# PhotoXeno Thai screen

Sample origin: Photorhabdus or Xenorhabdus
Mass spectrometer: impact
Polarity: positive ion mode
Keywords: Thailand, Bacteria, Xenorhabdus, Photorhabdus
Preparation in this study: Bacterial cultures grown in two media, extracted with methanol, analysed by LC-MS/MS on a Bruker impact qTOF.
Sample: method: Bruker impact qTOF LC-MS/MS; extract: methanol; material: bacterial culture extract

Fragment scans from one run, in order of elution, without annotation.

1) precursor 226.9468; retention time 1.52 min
strong (>30%): 158.964
medium (5-30%): 225.107 209.155 182.093 168.082 146.117 139.061 132.077 126.046 120.080 119.072 118.065 108.989 107.046
weak (<5%): 225.195 180.109 165.904 138.126

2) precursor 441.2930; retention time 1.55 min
strong (>30%): 441.297 327.037 251.139 249.061 230.114 213.125 197.128 175.034 169.132
medium (5-30%): 330.139 326.172 315.159 305.055 287.044 279.132 231.116 227.102 226.950 213.091 200.140 183.150 180.064 164.105 158.965 152.071 142.086 133.060 116.070

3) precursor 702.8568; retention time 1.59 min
strong (>30%): 441.297 249.061 175.035
medium (5-30%): 570.308 569.405 569.302 553.154 484.213 479.130 471.222 442.298 430.912 425.126 395.065 384.119 362.929 330.104 327.085 311.008 298.116 273.078 264.133 250.118 243.020 227.080 226.952 214.009 176.037

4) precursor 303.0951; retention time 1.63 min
strong (>30%): 136.061
medium (5-30%): 245.130 223.144 176.067 174.014 162.090 159.113 149.078 148.076 145.061 143.116 137.065 134.956 130.064 129.102 127.049 120.080 116.071 110.069 107.048 100.074
weak (<5%): 244.165 187.147 166.074 157.134 132.101 104.027 99.056

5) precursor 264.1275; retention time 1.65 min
strong (>30%): 136.075 107.048
medium (5-30%): 261.122 244.165 157.133 155.080 154.073 147.112 147.044 137.078 134.027 132.102 130.049 129.102 120.081 119.049 113.070 108.052 98.059
weak (<5%): 233.129 198.112 188.108 152.106 152.016 130.087 128.106 110.070 96.044

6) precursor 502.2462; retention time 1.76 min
strong (>30%): 187.108
medium (5-30%): 298.141 264.132 261.144 225.123 217.082 199.071 197.129 188.110 148.075 132.101
weak (<5%): 356.111 286.176 270.145 244.128 244.092 243.134 242.151 227.066 226.122 223.144 189.086 181.061 171.077 144.065 133.060 130.048 102.055

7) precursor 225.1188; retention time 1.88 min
strong (>30%): 120.080 107.049
medium (5-30%): 148.075 141.102 133.077 121.064 113.106 113.034 108.052
weak (<5%): 211.105 210.073 192.091 181.132 176.096 169.098 162.091 149.078 147.081 135.066 134.096 132.080 121.083 119.085 119.073 118.065 116.069 110.072 108.079

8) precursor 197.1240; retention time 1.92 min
strong (>30%): 154.074 125.070 124.112 100.076 98.058 97.073
medium (5-30%): 158.059 155.073 153.140 153.067 151.049 149.106 137.070 136.086 135.091 123.006 120.080 112.109 112.026 110.973 110.071 107.048 107.006 106.028 103.052 97.967 96.079 95.058

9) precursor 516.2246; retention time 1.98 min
strong (>30%): 302.135 261.123
medium (5-30%): 303.138 259.113 244.128 233.126 205.083 187.109 185.093 157.097 155.081 136.076 129.102 127.086 116.070
weak (<5%): 514.260 304.143 284.161 283.107 281.110 260.116 215.139 197.128 186.125 183.150 132.101 130.050 110.071

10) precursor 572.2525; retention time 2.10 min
strong (>30%): 279.134 251.139 187.108
medium (5-30%): 572.257 555.248 554.246 428.212 408.176 367.164 298.117 286.103 276.118 268.093 258.109 252.142 245.127 217.134 188.109 147.076
weak (<5%): 409.178 331.160 241.082 185.057 180.066 164.107 136.075 130.049 120.080

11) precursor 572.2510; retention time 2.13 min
strong (>30%): 279.134 251.139
medium (5-30%): 572.255 555.249 554.246 428.215 408.176 367.162 331.162 280.137 276.118 268.092 258.108 252.142 217.133 187.107 164.107 147.076
weak (<5%): 409.179 298.117 286.104 245.129 241.081 240.100 188.110 180.065 130.049 120.079

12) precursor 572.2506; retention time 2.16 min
strong (>30%): 279.134 251.139 187.108
medium (5-30%): 572.255 555.249 554.244 408.177 280.137 276.119 268.092 258.109 252.142 217.133 164.107 147.076
weak (<5%): 536.232 428.214 409.179 385.170 367.161 331.162 286.104 245.130 241.081 207.151 136.075 130.049 120.080

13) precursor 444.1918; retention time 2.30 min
strong (>30%): 251.139
medium (5-30%): 426.187 279.134 252.143 180.065 164.107 152.070
weak (<5%): 427.193 280.137 253.144 244.130 223.144 213.123 207.149 205.134 148.061 147.077 136.075 134.059 130.050 116.069 102.054

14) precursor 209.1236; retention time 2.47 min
strong (>30%): 193.134 121.028
medium (5-30%): 192.102 177.102 151.086 150.078 149.070 123.091 123.054 122.082 122.031 121.076
weak (<5%): 194.135 154.073 149.107 138.128 137.069 120.080 114.091 98.060 96.044 95.059

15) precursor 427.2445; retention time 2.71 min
strong (>30%): 314.171 217.118 211.144 183.149
medium (5-30%): 315.174 251.139 218.121 212.147 195.113 184.152 126.054 98.059
weak (<5%): 316.176 308.196 296.160 199.107 197.128 167.154 155.154

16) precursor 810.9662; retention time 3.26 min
strong (>30%): 188.092 170.081 138.054
medium (5-30%): 608.229 421.146 405.153 236.076 218.066 204.086 200.055 189.095 171.084 168.065 146.081 128.070 126.054
weak (<5%): 609.231 423.160 422.150 406.154 387.141 230.112 186.076 169.069 144.064 139.056 111.043 110.059

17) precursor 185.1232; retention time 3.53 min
strong (>30%): 183.091 168.067 144.043 135.090 115.053 114.091 113.033 112.110
medium (5-30%): 182.084 181.095 173.017 157.133 142.066 141.056 140.048 129.070 128.940 122.084 121.075 116.054 111.044 110.073 110.058 109.073 108.067 107.057 97.968 97.062

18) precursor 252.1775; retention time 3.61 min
strong (>30%): 193.133 151.086
medium (5-30%): 194.136 177.102 150.078 149.071 123.054 122.083 121.075
weak (<5%): 235.156 207.161 165.139 152.089 149.107 123.091 95.060

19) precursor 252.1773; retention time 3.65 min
strong (>30%): 193.133 151.086
medium (5-30%): 194.136 177.102 150.078 149.070 123.054 122.083 121.075
weak (<5%): 235.155 191.118 165.139 152.089 149.107 123.090 95.059

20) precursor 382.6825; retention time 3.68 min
strong (>30%): 244.166 196.060 167.082
medium (5-30%): 382.687 350.688 342.182 341.682 277.085 259.075 245.168 245.128 226.155 217.133 213.088 197.064 195.076 185.092 178.049 147.112 130.086 129.101 120.080 115.038 102.054
weak (<5%): 286.166 264.136 231.079 116.069

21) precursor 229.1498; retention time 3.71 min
strong (>30%): 183.090 158.097 143.072 103.052
medium (5-30%): 169.088 168.081 167.074 161.107 159.098 156.080 155.058 154.066 153.065 146.059 145.076 144.079 135.090 130.064 128.069 125.068 120.081 118.064 117.069 117.055 115.054 107.048 96.078 95.060

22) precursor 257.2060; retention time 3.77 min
strong (>30%): 114.091
medium (5-30%): 158.061 142.086 132.044 130.065 115.093
weak (<5%): 213.159 188.176 188.150 185.165 175.087 157.077 126.102 112.086 103.053 100.075

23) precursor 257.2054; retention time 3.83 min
strong (>30%): 142.086 114.090
medium (5-30%): 213.160 188.175 185.164 115.094
weak (<5%): 214.163 171.149 150.129 143.089

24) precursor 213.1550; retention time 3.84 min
strong (>30%): 211.144 185.071 167.061 154.072 140.049 138.126 120.079 114.091 103.053 98.059 97.076
medium (5-30%): 191.086 183.149 178.096 176.064 174.092 168.081 155.069 122.086 121.080 115.053 111.066 105.068 105.043 104.055 99.062 96.083 95.059

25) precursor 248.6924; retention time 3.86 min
strong (>30%): 230.051 193.133 182.084 120.080
medium (5-30%): 246.079 245.128 245.074 232.047 231.054 205.133 188.107 183.086 181.075 148.076 142.086 132.079 130.064 130.050 129.102 128.106 128.069 121.083 114.091 111.043 110.071 107.049 104.052
weak (<5%): 246.133

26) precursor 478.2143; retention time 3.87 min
strong (>30%): 188.092 170.081 128.070
medium (5-30%): 291.134 243.135 213.123 197.128 146.081 132.101 129.073 111.043 110.059 100.075
weak (<5%): 379.210 245.129 226.119 189.094 171.113 171.084 169.132 148.061 143.117 136.076 129.102 116.069 102.054

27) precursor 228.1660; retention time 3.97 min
strong (>30%): 181.077 164.093 154.064
medium (5-30%): 199.088 182.081 180.069 179.118 170.060 149.070 147.066 137.083 134.059 130.065 129.102 128.049 123.066 122.071 120.079 115.085 96.055
weak (<5%): 185.103 181.101 155.065 149.108 146.060 142.065 124.049 107.049

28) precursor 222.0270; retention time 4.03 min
strong (>30%): 180.021 117.057
medium (5-30%): 182.018 181.076 177.033 176.026 154.023 152.026 151.016 144.055 143.072 142.064 141.057 118.059 116.050 115.053 107.048
weak (<5%): 191.085 181.025 179.031 178.040 178.022 169.052 149.014 148.075 144.075 140.049 120.081

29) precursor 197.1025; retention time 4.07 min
strong (>30%): 182.084 181.076 154.065 129.069 128.061 120.080 107.048
medium (5-30%): 183.087 158.084 156.080 155.070 149.107 148.076 130.066 121.082 108.051 106.064
weak (<5%): 195.092 149.080 141.057 131.071 127.053 123.091 119.073 117.056 115.053 107.069 105.044

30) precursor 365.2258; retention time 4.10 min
strong (>30%): 365.230 272.190
medium (5-30%): 188.071 159.092
weak (<5%): 356.717 348.204 335.706 334.206 304.166 287.219 274.188 273.193 270.193 249.187 242.198 239.150 225.171 223.157 214.149 211.154 205.097 189.074 146.059 140.082 130.065 126.102 115.086 112.086

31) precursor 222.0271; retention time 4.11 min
strong (>30%): 180.021 117.056
medium (5-30%): 182.019 177.034 176.026 154.023 152.026 143.073 142.064 141.057 140.049 118.060 116.050 115.053 107.048
weak (<5%): 181.025 179.031 151.016 150.077 149.015 144.077 144.054 125.014 120.081 114.045

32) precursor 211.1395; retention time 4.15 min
strong (>30%): 183.149 154.073 138.127 98.059
medium (5-30%): 166.122 155.154 155.078 153.066 139.130 137.071 127.086 126.078 114.090 112.026
weak (<5%): 194.118 184.152 156.157 126.127 126.041 125.070 124.111 113.070 110.059 109.088 99.062 97.063 97.039 96.043

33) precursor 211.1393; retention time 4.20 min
strong (>30%): 183.149 154.073 138.127 114.091 98.059
medium (5-30%): 166.122 155.154 155.078 153.065 139.131 137.071 127.086 112.026 99.062
weak (<5%): 194.118 184.152 167.154 156.158 126.127 126.078 126.042 125.070 115.094 113.070 110.059 109.087 99.091 96.043

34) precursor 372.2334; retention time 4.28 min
strong (>30%): 372.238 279.198
medium (5-30%): 279.699 188.070 159.092
weak (<5%): 363.725 355.211 343.215 342.713 301.235 284.208 283.224 280.200 270.193 256.212 253.166 239.186 230.165 222.160 221.158 205.097 189.074 146.059 140.081 130.065 126.102 115.086 112.086

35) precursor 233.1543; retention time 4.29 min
strong (>30%): 188.071 170.060 159.092 146.059 130.065
medium (5-30%): 228.182 225.170 213.810 211.154 189.075 188.151 185.103 184.126 171.064 169.132 160.096 158.084 157.109 144.080 142.064 132.080 131.069 126.102 124.112 118.064 115.086 112.086
weak (<5%): 183.150

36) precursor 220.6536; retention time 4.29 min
strong (>30%): 148.076 107.048
medium (5-30%): 192.092 191.085 162.091 147.080 135.091 134.096 129.103 121.064 120.080 114.102 112.087 97.075
weak (<5%): 206.163 206.118 179.119 170.054 154.098 134.058 130.097 126.102 119.068 109.065 108.053 106.065 99.090 98.095

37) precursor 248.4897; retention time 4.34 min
strong (>30%): 233.159 188.071 170.060 159.092 146.060 130.065 126.102 115.086 112.086
medium (5-30%): 242.197 239.150 233.828 225.171 214.152 208.144 205.097 189.074 183.149 160.095 144.080 142.065 132.080 131.069 130.097 118.064 114.102 97.075 95.059

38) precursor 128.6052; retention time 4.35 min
strong (>30%): 106.079 103.053 101.996
medium (5-30%): 126.972 126.013 112.959 103.111 103.068 103.026

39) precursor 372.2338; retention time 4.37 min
strong (>30%): 372.238 279.198
medium (5-30%): 279.699 188.070 159.092
weak (<5%): 363.725 355.212 342.714 341.215 287.219 280.201 270.193 269.208 256.195 242.197 239.150 225.171 223.157 214.151 208.144 205.097 189.074 146.060 140.081 130.065 126.102 115.086 112.086

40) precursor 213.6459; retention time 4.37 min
strong (>30%): 211.144 98.059
medium (5-30%): 183.149 154.073 138.127 114.090
weak (<5%): 194.118 166.123 155.154 127.086

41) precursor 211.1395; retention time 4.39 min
strong (>30%): 138.127 114.090 98.059
medium (5-30%): 183.149 155.154 154.073 153.066 127.086
weak (<5%): 209.129 194.117 184.152 167.154 166.123 155.076 139.130 137.070 125.070 115.094 112.026 110.059 99.062 96.080

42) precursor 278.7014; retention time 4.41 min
strong (>30%): 220.088 192.093
medium (5-30%): 236.127 235.111 221.091 217.133 205.100 204.092 203.085 193.089 191.085 188.072 169.097 159.091 141.102 136.076 130.064 130.050 126.100 120.080 102.054
weak (<5%): 231.082 227.104 220.132 211.143 183.149 129.101 115.054

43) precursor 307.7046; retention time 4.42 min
strong (>30%): 213.159 188.176 185.165 171.149 142.086 114.090
medium (5-30%): 301.259 287.244 284.233 214.163 199.162 199.144 189.178 172.153 143.089 115.093 100.075
weak (<5%): 307.709 298.231 200.147 196.133 186.168 174.160 143.120 128.070

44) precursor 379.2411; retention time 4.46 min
strong (>30%): 379.246 286.206
medium (5-30%): 286.707 188.070 159.092
weak (<5%): 370.732 362.220 349.721 301.235 288.203 287.209 284.209 283.224 277.693 263.203 256.213 253.166 239.187 230.165 222.160 221.158 205.097 189.074 140.081 130.064 126.102 115.086 112.086

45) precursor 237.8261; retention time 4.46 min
strong (>30%): 188.071 170.060 159.092 130.065
medium (5-30%): 225.171 218.148 191.134 189.074 185.104 177.136 160.096 158.083 146.060 144.079 142.065 132.080 131.117 131.069 129.102 118.065 115.086 112.086
weak (<5%): 188.150 183.150 157.109 143.073 126.102 115.053

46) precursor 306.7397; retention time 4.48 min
strong (>30%): 213.159 188.175 142.086 114.090
medium (5-30%): 301.259 287.244 199.144 185.165 171.149 143.089 115.094
weak (<5%): 214.163 189.177 186.168 172.153 100.075

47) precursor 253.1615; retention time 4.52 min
strong (>30%): 237.831 188.151 188.071 170.060 159.092 146.060 130.064 126.102 112.086
medium (5-30%): 239.187 238.165 225.171 222.160 221.160 205.097 189.074 160.095 154.097 144.080 142.065 140.081 132.080 131.069 118.064 115.086 114.102 97.075 95.059

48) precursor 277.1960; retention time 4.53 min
strong (>30%): 263.203 220.088 192.093 188.071 159.092 130.064 126.102 115.086 112.086
medium (5-30%): 268.213 256.213 253.166 239.187 238.166 237.831 235.112 225.169 222.161 221.160 205.100 203.085 188.150 170.061 154.097 146.059 120.080 114.102 97.075

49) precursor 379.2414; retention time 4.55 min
strong (>30%): 379.246 286.206
medium (5-30%): 286.707 188.070 159.092
weak (<5%): 370.732 362.219 349.721 301.235 288.203 287.209 284.208 283.224 277.693 263.203 256.213 253.166 239.186 230.165 222.160 221.158 205.097 146.059 140.081 130.065 126.102 115.086 112.086

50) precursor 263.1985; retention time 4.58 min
strong (>30%): 217.097 188.150 188.070 170.060 159.092 146.060 138.066 132.081 130.064 126.102 112.086
medium (5-30%): 256.213 253.165 239.186 234.151 225.170 222.161 197.165 183.150 154.097 144.080 142.064 140.081 131.070 120.080 118.064 115.086 115.054

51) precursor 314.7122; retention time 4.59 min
strong (>30%): 213.159 142.086 114.090
medium (5-30%): 314.716 312.228 301.259 202.191 199.145 188.175 188.071 185.165 171.149 115.093 103.122
weak (<5%): 256.212 253.165 237.832 214.163 205.097 203.193 196.133 183.149 159.091 150.129 143.089 129.103 126.102 100.075
